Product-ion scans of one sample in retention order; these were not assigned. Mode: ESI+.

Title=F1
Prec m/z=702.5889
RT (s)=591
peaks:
541.536 ... 5
540.541 ... 21
524.526 ... 8
523.529 ... 31
522.526 ... 100
504.505 ... 4
312.324 ... 4
302.306 ... 14
298.307 ... 3
294.313 ... 4
285.297 ... 7
284.295 ... 33
266.283 ... 20
256.264 ... 9

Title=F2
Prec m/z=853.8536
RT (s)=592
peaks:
815.568 ... 48
795.545 ... 84
737.501 ... 62
699.479 ... 49
679.457 ... 70
670.455 ... 56
641.435 ... 59
525.353 ... 53
505.335 ... 66
467.314 ... 50
447.290 ... 56
389.249 ... 80
291.215 ... 49
233.174 ... 100
186.122 ... 63
175.134 ... 89
157.122 ... 50
117.090 ... 86

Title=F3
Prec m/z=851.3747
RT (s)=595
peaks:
795.548 ... 70
758.026 ... 45
737.500 ... 50
699.474 ... 45
679.461 ... 74
641.430 ... 51
621.422 ... 69
612.409 ... 48
583.394 ... 62
563.376 ... 59
525.350 ... 53
505.336 ... 52
447.292 ... 50
291.216 ... 65
233.174 ... 100
175.134 ... 78
157.122 ... 49
117.091 ... 91

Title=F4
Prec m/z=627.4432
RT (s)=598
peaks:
625.481 ... 29
624.038 ... 30
621.420 ... 67
564.375 ... 31
563.375 ... 58
505.333 ... 79
496.324 ... 34
449.299 ... 24
448.297 ... 35
447.291 ... 74
438.786 ... 21
389.252 ... 100
351.244 ... 21
332.208 ... 21
313.200 ... 44
303.016 ... 23
175.133 ... 33
117.090 ... 56

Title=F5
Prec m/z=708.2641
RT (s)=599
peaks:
706.277 ... 4
687.247 ... 4
685.254 ... 9
671.215 ... 5
670.233 ... 9
669.237 ... 50
668.740 ... 3
668.238 ... 50
667.737 ... 5
667.318 ... 4
667.240 ... 100
653.214 ... 5
651.205 ... 10
471.340 ... 8
461.071 ... 4
435.122 ... 3
433.119 ... 4
383.087 ... 5

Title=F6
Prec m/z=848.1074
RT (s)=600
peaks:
795.545 ... 64
737.498 ... 55
679.464 ... 64
621.419 ... 45
563.374 ... 64
554.374 ... 60
525.349 ... 44
505.337 ... 64
447.293 ... 36
389.249 ... 34
291.216 ... 43
233.175 ... 100
186.126 ... 32
175.132 ... 99
157.123 ... 39
117.090 ... 81
115.074 ... 36
108.087 ... 35

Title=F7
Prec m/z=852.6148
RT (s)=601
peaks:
795.546 ... 44
737.506 ... 50
729.003 ... 42
679.457 ... 62
621.422 ... 55
612.417 ... 45
563.374 ... 47
525.348 ... 41
505.335 ... 46
496.332 ... 58
467.309 ... 50
447.296 ... 56
389.251 ... 43
291.218 ... 44
233.176 ... 100
186.125 ... 43
175.132 ... 89
117.090 ... 70

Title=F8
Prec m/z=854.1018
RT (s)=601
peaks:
795.546 ... 76
728.503 ... 73
699.474 ... 53
679.460 ... 68
670.952 ... 53
612.416 ... 72
583.391 ... 52
563.373 ... 55
554.370 ... 88
505.336 ... 52
447.293 ... 56
438.288 ... 52
389.253 ... 54
233.176 ... 99
215.145 ... 52
186.124 ... 72
175.133 ... 88
117.091 ... 100

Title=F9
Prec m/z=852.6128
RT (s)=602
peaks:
795.546 ... 47
757.518 ... 46
679.458 ... 53
641.431 ... 57
621.418 ... 50
612.918 ... 42
563.382 ... 61
554.371 ... 47
525.352 ... 53
505.339 ... 65
467.309 ... 45
447.295 ... 61
438.286 ... 46
409.267 ... 46
291.217 ... 42
233.175 ... 76
175.132 ... 89
117.090 ... 100

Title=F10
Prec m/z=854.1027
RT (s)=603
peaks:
795.545 ... 46
737.507 ... 59
679.460 ... 67
670.457 ... 52
641.436 ... 59
621.419 ... 44
583.392 ... 56
563.375 ... 45
554.368 ... 46
505.335 ... 43
467.312 ... 64
447.290 ... 44
438.289 ... 44
355.070 ... 64
233.175 ... 100
175.132 ... 79
117.091 ... 45
115.075 ... 60

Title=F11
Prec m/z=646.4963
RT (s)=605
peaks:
621.425 ... 28
583.399 ... 9
579.517 ... 26
578.507 ... 100
563.377 ... 17
554.377 ... 10
505.337 ... 14
503.323 ... 11
496.333 ... 12
467.804 ... 11
447.294 ... 29
429.282 ... 12
389.249 ... 29
313.197 ... 10
233.176 ... 16
215.124 ... 9
175.134 ... 10
117.092 ... 11

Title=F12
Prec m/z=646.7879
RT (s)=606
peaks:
622.420 ... 52
621.419 ... 81
579.525 ... 26
578.513 ... 81
564.380 ... 26
563.379 ... 40
526.358 ... 41
505.338 ... 68
496.835 ... 26
447.292 ... 100
439.803 ... 23
438.793 ... 38
438.289 ... 63
409.270 ... 33
389.254 ... 44
371.238 ... 23
233.179 ... 30
117.090 ... 27

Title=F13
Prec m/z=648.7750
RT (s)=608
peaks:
648.774 ... 100
622.446 ... 13
621.421 ... 27
564.381 ... 11
563.388 ... 29
554.393 ... 12
505.329 ... 14
496.831 ... 16
467.807 ... 24
467.304 ... 9
447.302 ... 24
438.795 ... 11
410.268 ... 10
389.240 ... 23
380.246 ... 13
313.227 ... 9
313.199 ... 19
117.091 ... 14

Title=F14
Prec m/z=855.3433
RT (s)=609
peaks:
855.339 ... 100
853.593 ... 40
699.474 ... 38
679.458 ... 38
670.957 ... 35
670.455 ... 43
641.433 ... 35
612.916 ... 37
612.418 ... 47
583.391 ... 44
554.371 ... 36
525.348 ... 36
505.335 ... 40
493.330 ... 37
467.307 ... 43
447.291 ... 40
233.174 ... 49
175.133 ... 37

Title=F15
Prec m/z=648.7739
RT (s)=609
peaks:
648.779 ... 100
622.418 ... 25
621.413 ... 26
564.371 ... 23
554.399 ... 19
545.372 ... 16
525.340 ... 15
496.831 ... 18
496.324 ... 16
467.306 ... 15
447.296 ... 35
438.294 ... 21
409.263 ... 17
389.253 ... 20
380.753 ... 22
331.211 ... 21
313.204 ... 28
109.101 ... 26

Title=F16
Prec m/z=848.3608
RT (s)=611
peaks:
795.543 ... 57
737.504 ... 53
679.459 ... 54
621.420 ... 59
563.376 ... 61
505.338 ... 55
467.309 ... 36
447.298 ... 35
438.285 ... 33
389.249 ... 48
291.213 ... 62
233.176 ... 85
215.146 ... 40
186.123 ... 42
175.133 ... 100
157.121 ... 33
117.090 ... 64
115.077 ... 45

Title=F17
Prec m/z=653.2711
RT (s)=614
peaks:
593.536 ... 13
592.523 ... 8
524.343 ... 3
488.374 ... 5
487.371 ... 6
486.362 ... 19
485.358 ... 100
324.212 ... 5
250.051 ... 3
242.846 ... 5
177.112 ... 3
175.129 ... 5
119.009 ... 14
115.078 ... 4
101.077 ... 3

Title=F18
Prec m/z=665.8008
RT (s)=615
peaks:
622.411 ... 28
621.421 ... 58
563.392 ... 26
525.860 ... 37
511.976 ... 24
506.341 ... 31
448.301 ... 23
447.292 ... 100
439.305 ... 22
438.789 ... 41
437.275 ... 27
409.774 ... 26
409.266 ... 33
389.256 ... 100
371.242 ... 29
311.303 ... 24
175.131 ... 32
117.090 ... 53

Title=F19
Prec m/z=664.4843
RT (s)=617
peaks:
622.026 ... 39
621.409 ... 41
592.530 ... 38
563.381 ... 56
525.362 ... 33
506.343 ... 32
505.333 ... 100
496.332 ... 46
447.292 ... 73
438.278 ... 33
409.272 ... 67
389.253 ... 61
351.225 ... 45
331.214 ... 47
233.172 ... 52
175.133 ... 31
136.061 ... 55
117.090 ... 53

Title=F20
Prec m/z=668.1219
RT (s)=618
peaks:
668.123 ... 100
621.417 ... 15
563.373 ... 13
525.852 ... 8
505.333 ... 25
497.325 ... 7
496.832 ... 7
467.811 ... 19
448.303 ... 10
447.294 ... 26
445.276 ... 9
438.785 ... 10
438.287 ... 19
389.252 ... 16
372.239 ... 10
322.703 ... 7
313.199 ... 10
174.045 ... 8

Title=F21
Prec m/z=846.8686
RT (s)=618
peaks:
737.512 ... 30
680.471 ... 28
679.466 ... 41
670.456 ... 32
641.931 ... 28
621.429 ... 35
612.413 ... 26
563.380 ... 40
505.330 ... 62
447.291 ... 55
349.258 ... 33
291.215 ... 37
233.176 ... 82
215.147 ... 31
186.124 ... 44
175.133 ... 100
117.090 ... 76
115.075 ... 38

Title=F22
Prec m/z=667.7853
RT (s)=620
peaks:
667.789 ... 100
665.533 ... 21
621.422 ... 16
582.879 ... 6
563.382 ... 6
554.373 ... 5
505.338 ... 7
496.320 ... 7
447.289 ... 14
438.279 ... 6
389.246 ... 10
351.964 ... 5
342.777 ... 6
322.213 ... 5
255.153 ... 9
233.176 ... 10
175.134 ... 8
115.075 ... 5

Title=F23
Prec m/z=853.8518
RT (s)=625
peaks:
795.544 ... 85
737.503 ... 80
670.455 ... 75
641.436 ... 72
621.420 ... 79
583.894 ... 74
583.396 ... 84
563.380 ... 78
554.374 ... 77
505.335 ... 75
496.330 ... 87
473.982 ... 74
447.295 ... 87
438.289 ... 85
233.174 ... 100
186.122 ... 68
175.133 ... 94
117.092 ... 99

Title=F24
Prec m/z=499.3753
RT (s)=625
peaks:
499.371 ... 100
412.332 ... 4
411.323 ... 23
332.086 ... 4
329.051 ... 4
311.152 ... 5
228.890 ... 4
162.043 ... 4
133.023 ... 56
90.980 ... 5

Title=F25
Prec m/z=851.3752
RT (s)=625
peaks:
795.543 ... 57
737.503 ... 59
699.479 ... 49
679.459 ... 55
670.456 ... 53
621.419 ... 57
612.412 ... 50
583.390 ... 60
554.371 ... 68
505.337 ... 59
496.329 ... 48
467.310 ... 54
447.293 ... 57
389.253 ... 55
233.174 ... 100
186.125 ... 63
175.132 ... 95
117.090 ... 70

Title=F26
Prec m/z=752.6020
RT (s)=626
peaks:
752.606 ... 100
738.502 ... 8
710.481 ... 8
670.459 ... 11
649.889 ... 9
583.910 ... 9
557.742 ... 9
505.330 ... 7
501.393 ... 7
447.290 ... 9
434.516 ... 8
377.910 ... 8
313.197 ... 9
282.718 ... 8
255.155 ... 7
175.132 ... 11
157.121 ... 15
117.090 ... 21

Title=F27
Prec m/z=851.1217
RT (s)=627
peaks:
795.546 ... 51
737.504 ... 58
679.460 ... 52
641.433 ... 48
621.423 ... 50
612.413 ... 55
563.377 ... 64
554.371 ... 50
525.352 ... 56
505.336 ... 68
496.331 ... 56
467.309 ... 44
447.294 ... 76
438.285 ... 50
233.175 ... 73
186.124 ... 46
175.132 ... 100
117.091 ... 68

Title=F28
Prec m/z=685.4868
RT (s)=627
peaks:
680.464 ... 36
679.456 ... 70
641.431 ... 56
622.420 ... 52
621.412 ... 90
563.376 ... 59
554.365 ... 41
525.350 ... 39
506.341 ... 38
505.337 ... 66
496.831 ... 42
496.331 ... 48
467.308 ... 78
447.294 ... 83
438.288 ... 100
389.247 ... 60
331.208 ... 44
233.175 ... 45

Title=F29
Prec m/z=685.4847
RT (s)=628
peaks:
679.458 ... 86
621.415 ... 86
612.418 ... 38
583.394 ... 42
563.374 ... 100
554.375 ... 32
505.332 ... 78
467.809 ... 42
447.295 ... 84
438.290 ... 65
429.282 ... 36
409.265 ... 73
389.254 ... 77
351.226 ... 37
313.202 ... 33
233.172 ... 38
175.133 ... 78
117.090 ... 58

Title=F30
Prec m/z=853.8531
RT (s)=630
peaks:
795.547 ... 72
737.503 ... 71
699.476 ... 64
670.455 ... 67
641.436 ... 86
621.420 ... 70
612.911 ... 66
563.378 ... 87
554.373 ... 76
525.353 ... 66
505.337 ... 79
496.329 ... 75
467.308 ... 69
447.293 ... 83
438.289 ... 80
233.175 ... 100
175.134 ... 93
117.091 ... 66

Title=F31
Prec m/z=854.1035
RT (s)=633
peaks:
795.546 ... 71
737.503 ... 70
728.495 ... 67
699.477 ... 76
679.461 ... 60
670.953 ... 59
670.459 ... 78
641.436 ... 71
621.418 ... 59
563.379 ... 61
554.374 ... 96
525.353 ... 59
505.334 ... 73
496.330 ... 73
447.293 ... 57
233.173 ... 65
175.133 ... 100
117.091 ... 68

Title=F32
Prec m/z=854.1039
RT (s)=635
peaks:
795.544 ... 73
737.504 ... 71
679.464 ... 67
670.458 ... 69
621.422 ... 69
612.915 ... 62
563.378 ... 67
554.374 ... 71
525.349 ... 60
505.338 ... 63
496.326 ... 61
467.310 ... 66
438.288 ... 58
409.269 ... 60
233.177 ... 100
186.125 ... 63
175.133 ... 77
117.092 ... 95

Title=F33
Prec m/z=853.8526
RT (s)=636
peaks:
795.547 ... 65
737.505 ... 64
699.478 ... 67
641.432 ... 66
621.422 ... 58
612.414 ... 89
583.390 ... 77
563.378 ... 62
554.372 ... 67
525.349 ... 61
496.330 ... 66
467.309 ... 56
447.295 ... 70
438.288 ... 62
233.175 ... 100
186.125 ... 77
175.133 ... 83
117.091 ... 92

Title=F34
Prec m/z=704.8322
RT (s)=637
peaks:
680.455 ... 44
679.454 ... 64
632.426 ... 40
621.413 ... 50
564.380 ... 37
554.377 ... 62
525.361 ... 34
505.339 ... 39
503.340 ... 41
467.299 ... 48
448.301 ... 50
447.296 ... 93
409.261 ... 51
389.255 ... 100
313.200 ... 52
157.120 ... 47
117.090 ... 59
87.046 ... 37

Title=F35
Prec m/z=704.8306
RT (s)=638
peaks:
679.459 ... 66
622.424 ... 36
621.422 ... 48
563.379 ... 47
525.359 ... 27
505.333 ... 61
496.334 ... 36
448.307 ... 30
447.294 ... 100
438.291 ... 49
429.282 ... 24
390.244 ... 26
389.248 ... 58
380.246 ... 29
313.203 ... 38
233.174 ... 44
175.131 ... 27
117.089 ... 37

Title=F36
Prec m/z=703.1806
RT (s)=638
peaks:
680.457 ... 21
679.460 ... 49
622.421 ... 24
621.423 ... 54
603.407 ... 28
564.374 ... 24
563.372 ... 49
505.337 ... 66
496.827 ... 29
447.291 ... 100
438.297 ... 26
409.268 ... 33
408.267 ... 20
390.255 ... 20
389.250 ... 59
380.749 ... 22
380.239 ... 19
233.176 ... 26

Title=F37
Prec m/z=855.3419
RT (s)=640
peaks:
855.343 ... 100
853.587 ... 53
795.546 ... 40
737.504 ... 44
670.456 ... 61
641.433 ... 51
621.417 ... 40
612.915 ... 42
612.416 ... 50
583.395 ... 56
554.374 ... 59
525.351 ... 51
505.336 ... 51
496.332 ... 52
467.308 ... 42
447.295 ... 47
438.285 ... 44
233.176 ... 40

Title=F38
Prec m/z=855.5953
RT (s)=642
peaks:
855.595 ... 88
853.588 ... 73
795.547 ... 76
737.500 ... 68
729.001 ... 75
728.500 ... 100
699.978 ... 69
670.453 ... 84
641.439 ... 70
612.915 ... 75
612.414 ... 74
554.870 ... 72
554.374 ... 76
525.352 ... 99
467.311 ... 80
438.286 ... 75
409.268 ... 67
175.133 ... 97

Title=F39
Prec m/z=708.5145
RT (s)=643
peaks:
706.820 ... 24
706.484 ... 30
706.145 ... 14
665.464 ... 7
664.458 ... 36
663.454 ... 65
609.397 ... 10
608.396 ... 41
607.394 ... 95
553.336 ... 9
552.331 ... 27
551.330 ... 100
497.272 ... 6
496.271 ... 20
495.265 ... 74
446.302 ... 4
439.200 ... 15
383.146 ... 4

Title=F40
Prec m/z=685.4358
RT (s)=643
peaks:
685.437 ... 100
641.445 ... 2
621.418 ... 1
609.402 ... 2
583.903 ... 1
570.718 ... 2
563.375 ... 2
554.865 ... 1
545.871 ... 1
506.331 ... 2
497.271 ... 1
496.829 ... 3
473.985 ... 2
455.964 ... 1
448.310 ... 1
380.248 ... 2
313.200 ... 2
184.893 ... 1

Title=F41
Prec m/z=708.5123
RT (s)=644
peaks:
706.822 ... 4
706.486 ... 6
665.457 ... 4
664.458 ... 27
663.453 ... 61
609.401 ... 8
608.395 ... 40
607.393 ... 80
553.334 ... 9
552.333 ... 36
551.330 ... 96
497.267 ... 4
496.269 ... 30
495.266 ... 100
439.202 ... 19

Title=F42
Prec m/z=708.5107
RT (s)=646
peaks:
706.808 ... 5
706.480 ... 4
665.458 ... 5
664.457 ... 22
663.455 ... 29
609.399 ... 7
608.394 ... 27
607.393 ... 72
553.336 ... 6
552.332 ... 40
551.329 ... 68
497.272 ... 9
496.270 ... 25
495.266 ... 100
440.208 ... 6
439.209 ... 19
383.145 ... 5

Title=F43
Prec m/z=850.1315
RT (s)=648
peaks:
795.540 ... 40
737.501 ... 32
728.501 ... 35
679.458 ... 34
621.422 ... 39
612.414 ... 33
583.393 ... 45
563.378 ... 58
525.351 ... 38
505.336 ... 48
467.311 ... 39
447.293 ... 44
438.291 ... 36
233.176 ... 82
215.145 ... 32
186.125 ... 43
175.133 ... 100
117.090 ... 59

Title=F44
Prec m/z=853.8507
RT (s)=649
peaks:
795.548 ... 76
737.504 ... 68
679.461 ... 66
670.458 ... 63
641.941 ... 63
641.433 ... 92
612.414 ... 77
583.393 ... 67
563.377 ... 67
554.372 ... 60
525.352 ... 74
496.332 ... 69
473.980 ... 57
447.293 ... 60
233.174 ... 89
186.123 ... 100
175.132 ... 88
117.090 ... 87

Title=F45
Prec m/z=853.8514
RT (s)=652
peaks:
795.547 ... 65
737.506 ... 50
699.473 ... 53
679.457 ... 53
621.417 ... 49
612.414 ... 64
583.392 ... 74
563.378 ... 53
554.371 ... 61
505.335 ... 64
496.331 ... 49
467.310 ... 55
447.294 ... 60
438.287 ... 74
233.174 ... 81
186.123 ... 62
175.132 ... 100
117.091 ... 52

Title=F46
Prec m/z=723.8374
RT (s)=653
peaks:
680.469 ... 40
679.471 ... 57
678.948 ... 35
612.915 ... 37
563.385 ... 55
505.339 ... 70
496.834 ... 43
496.329 ... 57
467.303 ... 68
447.291 ... 100
429.289 ... 34
409.280 ... 36
389.252 ... 76
380.248 ... 46
371.247 ... 35
233.173 ... 86
175.135 ... 68
117.090 ... 64

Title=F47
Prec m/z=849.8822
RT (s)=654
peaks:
795.551 ... 39
737.507 ... 53
679.463 ... 63
670.456 ... 49
641.436 ... 42
621.419 ... 54
583.394 ... 40
563.378 ... 59
525.350 ... 38
505.338 ... 55
467.312 ... 37
447.293 ... 55
291.217 ... 36
233.174 ... 85
186.124 ... 43
175.132 ... 100
117.090 ... 85
115.075 ... 42

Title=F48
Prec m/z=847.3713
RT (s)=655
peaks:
795.539 ... 25
737.498 ... 32
679.461 ... 40
621.419 ... 27
563.378 ... 24
505.336 ... 27
496.330 ... 17
447.294 ... 19
389.254 ... 33
313.201 ... 22
291.217 ... 32
255.154 ... 17
233.174 ... 100
186.125 ... 21
175.134 ... 64
157.121 ... 16
117.092 ... 40
115.075 ... 31

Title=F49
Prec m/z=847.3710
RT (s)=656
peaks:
795.554 ... 30
738.520 ... 15
737.508 ... 29
679.462 ... 27
621.418 ... 35
563.378 ... 38
505.337 ... 29
496.338 ... 18
447.293 ... 32
429.282 ... 17
389.253 ... 20
291.219 ... 29
233.175 ... 100
186.122 ... 25
175.133 ... 71
157.123 ... 23
117.091 ... 49
115.076 ... 30

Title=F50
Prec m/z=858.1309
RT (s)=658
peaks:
855.843 ... 26
855.593 ... 53
855.345 ... 67
855.091 ... 100
854.843 ... 95
854.596 ... 28
728.998 ... 13
679.471 ... 9
670.452 ... 9
612.913 ... 9
590.738 ... 10
571.391 ... 12
563.375 ... 11
447.296 ... 12
415.950 ... 9
233.175 ... 25
175.132 ... 19
117.091 ... 10

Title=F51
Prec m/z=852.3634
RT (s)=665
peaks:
795.542 ... 59
737.500 ... 70
679.461 ... 51
670.455 ... 50
641.438 ... 54
621.419 ... 56
612.412 ... 45
583.392 ... 48
525.349 ... 52
505.336 ... 64
467.309 ... 44
447.295 ... 47
438.289 ... 45
233.175 ... 92
186.124 ... 68
175.133 ... 100
157.121 ... 43
117.091 ... 63

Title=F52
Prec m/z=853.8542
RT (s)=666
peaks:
795.541 ... 46
670.458 ... 44
621.419 ... 50
612.912 ... 43
612.414 ... 55
583.391 ... 56
563.375 ... 73
554.370 ... 61
525.350 ... 45
505.334 ... 62
496.329 ... 53
467.306 ... 48
447.295 ... 54
409.268 ... 45
233.176 ... 100
186.123 ... 63
175.133 ... 99
117.090 ... 79

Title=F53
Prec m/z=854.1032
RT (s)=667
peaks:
795.547 ... 74
757.517 ... 46
737.504 ... 52
699.477 ... 48
679.462 ... 51
621.420 ... 58
612.415 ... 61
583.390 ... 58
563.375 ... 59
554.370 ... 56
505.334 ... 63
496.331 ... 50
467.307 ... 52
447.293 ... 60
233.174 ... 100
186.125 ... 63
175.133 ... 85
117.091 ... 83

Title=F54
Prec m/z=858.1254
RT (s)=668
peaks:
856.085 ... 9
855.837 ... 28
855.597 ... 38
855.340 ... 61
855.090 ... 77
854.841 ... 100
854.585 ... 22
737.506 ... 9
728.490 ... 10
699.481 ... 9
670.469 ... 9
641.432 ... 16
583.899 ... 9
493.665 ... 11
409.269 ... 10
233.178 ... 12
175.134 ... 13
117.090 ... 17

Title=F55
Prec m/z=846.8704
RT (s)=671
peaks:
795.543 ... 35
737.500 ... 28
679.451 ... 21
621.413 ... 19
563.377 ... 37
506.336 ... 18
505.343 ... 37
447.288 ... 29
429.284 ... 34
407.298 ... 19
389.259 ... 25
291.218 ... 26
233.177 ... 100
176.137 ... 15
175.134 ... 76
157.121 ... 29
117.092 ... 74
115.073 ... 18

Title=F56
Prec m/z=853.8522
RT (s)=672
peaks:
795.542 ... 48
737.503 ... 68
670.455 ... 49
621.420 ... 70
612.415 ... 55
563.377 ... 60
554.371 ... 51
525.351 ... 54
505.338 ... 76
496.329 ... 51
467.309 ... 48
447.297 ... 66
438.288 ... 47
233.175 ... 100
186.125 ... 59
175.133 ... 91
117.091 ... 90
115.075 ... 53

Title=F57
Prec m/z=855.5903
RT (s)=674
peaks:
855.590 ... 69
853.589 ... 72
737.504 ... 62
699.483 ... 70
670.959 ... 76
670.459 ... 82
621.421 ... 72
612.414 ... 91
583.393 ... 68
554.376 ... 95
525.349 ... 89
505.334 ... 96
496.331 ... 87
467.306 ... 70
447.294 ... 99
233.174 ... 100
215.146 ... 65
175.134 ... 73

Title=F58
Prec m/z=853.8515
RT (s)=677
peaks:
795.550 ... 54
737.503 ... 59
679.460 ... 63
670.456 ... 53
641.436 ... 49
621.420 ... 52
612.412 ... 54
583.392 ... 52
563.378 ... 57
525.354 ... 61
505.335 ... 53
467.305 ... 47
438.287 ... 50
389.254 ... 52
233.175 ... 100
186.124 ... 49
175.133 ... 74
117.092 ... 70

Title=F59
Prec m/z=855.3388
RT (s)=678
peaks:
855.342 ... 100
853.583 ... 56
795.542 ... 55
758.019 ... 53
728.996 ... 52
728.497 ... 54
699.477 ... 57
679.457 ... 61
670.454 ... 62
641.432 ... 63
612.414 ... 52
583.392 ... 82
554.371 ... 57
525.849 ... 50
525.348 ... 71
496.331 ... 59
447.288 ... 49
233.175 ... 73

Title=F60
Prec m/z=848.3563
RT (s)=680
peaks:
796.545 ... 17
795.545 ... 31
737.501 ... 33
679.459 ... 30
621.416 ... 34
563.381 ... 27
505.340 ... 39
467.309 ... 20
447.292 ... 28
389.253 ... 25
291.219 ... 23
233.177 ... 70
215.146 ... 16
186.122 ... 16
175.132 ... 100
157.124 ... 20
117.090 ... 70
115.075 ... 24

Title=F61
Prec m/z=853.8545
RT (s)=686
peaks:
795.546 ... 44
737.503 ... 40
699.477 ... 53
670.454 ... 53
621.420 ... 49
612.414 ... 46
583.391 ... 51
563.377 ... 68
554.368 ... 43
525.354 ... 55
505.333 ... 65
496.326 ... 47
467.308 ... 50
447.293 ... 46
233.175 ... 85
186.123 ... 42
175.133 ... 100
117.091 ... 83

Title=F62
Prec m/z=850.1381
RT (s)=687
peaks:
795.548 ... 39
737.505 ... 47
679.461 ... 44
621.420 ... 46
563.375 ... 43
525.350 ... 31
505.332 ... 52
496.329 ... 29
447.295 ... 41
389.252 ... 32
291.217 ... 41
233.175 ... 91
215.149 ... 30
186.123 ... 40
175.132 ... 100
157.122 ... 33
117.091 ... 86
115.074 ... 36

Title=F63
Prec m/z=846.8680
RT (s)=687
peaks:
795.551 ... 19
737.508 ... 30
680.460 ... 18
679.453 ... 15
621.416 ... 23
563.377 ... 24
525.350 ... 17
505.340 ... 18
447.293 ... 19
438.294 ... 13
389.251 ... 15
349.258 ... 15
291.217 ... 36
233.176 ... 62
175.134 ... 100
157.120 ... 34
117.091 ... 66
115.074 ... 14

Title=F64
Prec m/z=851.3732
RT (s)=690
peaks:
795.542 ... 43
737.505 ... 41
679.460 ... 50
670.453 ... 33
621.421 ... 57
612.415 ... 41
583.900 ... 34
583.391 ... 50
563.381 ... 50
525.351 ... 44
505.335 ... 40
467.312 ... 33
447.295 ... 42
291.216 ... 35
233.175 ... 81
175.132 ... 100
157.121 ... 32
117.091 ... 78

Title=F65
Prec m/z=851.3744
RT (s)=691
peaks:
795.544 ... 43
737.501 ... 40
728.495 ... 35
679.462 ... 50
670.453 ... 31
641.437 ... 35
621.419 ... 46
612.414 ... 34
563.376 ... 57
554.369 ... 34
525.349 ... 38
505.336 ... 60
467.309 ... 37
447.298 ... 50
233.174 ... 79
186.124 ... 30
175.133 ... 100
117.090 ... 78

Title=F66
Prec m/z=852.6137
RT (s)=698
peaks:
795.543 ... 63
679.460 ... 44
670.953 ... 39
621.416 ... 52
563.379 ... 74
525.351 ... 47
505.334 ... 66
467.309 ... 54
447.295 ... 64
438.291 ... 41
409.267 ... 42
389.251 ... 57
291.217 ... 41
233.176 ... 75
186.123 ... 51
175.132 ... 99
157.121 ... 40
117.091 ... 100

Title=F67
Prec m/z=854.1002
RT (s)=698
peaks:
795.544 ... 62
737.503 ... 62
679.462 ... 51
670.454 ... 50
641.434 ... 45
621.418 ... 57
563.374 ... 48
525.353 ... 44
505.340 ... 56
496.331 ... 45
473.984 ... 45
467.309 ... 44
447.293 ... 58
291.218 ... 50
233.175 ... 100
186.124 ... 44
175.133 ... 88
117.091 ... 65

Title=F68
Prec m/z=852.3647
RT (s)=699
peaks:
795.543 ... 47
737.502 ... 49
699.975 ... 42
679.464 ... 48
621.419 ... 52
612.414 ... 42
583.392 ... 41
563.376 ... 46
525.352 ... 39
505.336 ... 49
496.327 ... 41
467.311 ... 43
447.292 ... 49
291.218 ... 43
233.174 ... 98
186.124 ... 47
175.133 ... 100
117.091 ... 57

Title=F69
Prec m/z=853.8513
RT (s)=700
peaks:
795.542 ... 38
737.504 ... 41
699.478 ... 32
679.462 ... 47
621.418 ... 40
563.375 ... 50
505.336 ... 55
496.329 ... 36
447.294 ... 51
438.289 ... 35
409.266 ... 33
389.253 ... 34
291.217 ... 37
233.174 ... 79
186.123 ... 43
175.132 ... 100
157.121 ... 35
117.091 ... 59

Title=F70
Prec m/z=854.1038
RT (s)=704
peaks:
795.550 ... 71
737.502 ... 75
728.497 ... 54
699.474 ... 53
679.463 ... 73
641.935 ... 53
583.396 ... 53
563.378 ... 75
525.354 ... 51
505.333 ... 86
496.326 ... 55
467.306 ... 61
447.292 ... 54
291.216 ... 71
233.176 ... 98
186.122 ... 83
175.132 ... 100
117.092 ... 87

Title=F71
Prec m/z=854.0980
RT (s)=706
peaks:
795.541 ... 77
786.538 ... 44
737.500 ... 60
728.492 ... 50
679.458 ... 55
670.452 ... 71
641.932 ... 46
612.412 ... 49
583.386 ... 53
563.378 ... 66
525.348 ... 57
505.335 ... 67
496.328 ... 46
447.294 ... 75
233.175 ... 100
215.144 ... 54
175.132 ... 75
117.091 ... 61

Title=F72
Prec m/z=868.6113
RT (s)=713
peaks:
854.832 ... 26
853.573 ... 20
816.058 ... 21
737.500 ... 27
699.975 ... 19
699.478 ... 22
670.459 ... 21
621.415 ... 21
612.414 ... 34
583.392 ... 29
563.380 ... 33
438.290 ... 22
389.250 ... 20
233.173 ... 40
175.132 ... 100
157.124 ... 21
117.091 ... 27
115.074 ... 24

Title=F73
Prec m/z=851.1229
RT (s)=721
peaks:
795.548 ... 75
737.505 ... 82
670.455 ... 72
641.437 ... 61
621.415 ... 80
612.409 ... 63
583.396 ... 75
563.380 ... 100
554.372 ... 65
525.349 ... 68
505.336 ... 64
496.329 ... 65
447.295 ... 79
389.252 ... 74
233.175 ... 81
186.125 ... 95
175.134 ... 73
117.091 ... 64

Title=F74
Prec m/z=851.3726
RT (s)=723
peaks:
795.546 ... 67
737.500 ... 80
699.472 ... 70
679.460 ... 73
670.449 ... 66
612.412 ... 54
583.391 ... 85
563.381 ... 61
554.376 ... 85
525.349 ... 68
505.332 ... 67
493.663 ... 57
473.981 ... 54
447.296 ... 67
233.175 ... 87
215.145 ... 60
175.133 ... 100
117.091 ... 61

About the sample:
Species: Mus musculus
MS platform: impact
Sample: health: healthy; method: C18 RP-UHPLC, Bruker Maxis Impact, positive ESI; material: caecum tissue; extract: methanol-water (1:1)
Data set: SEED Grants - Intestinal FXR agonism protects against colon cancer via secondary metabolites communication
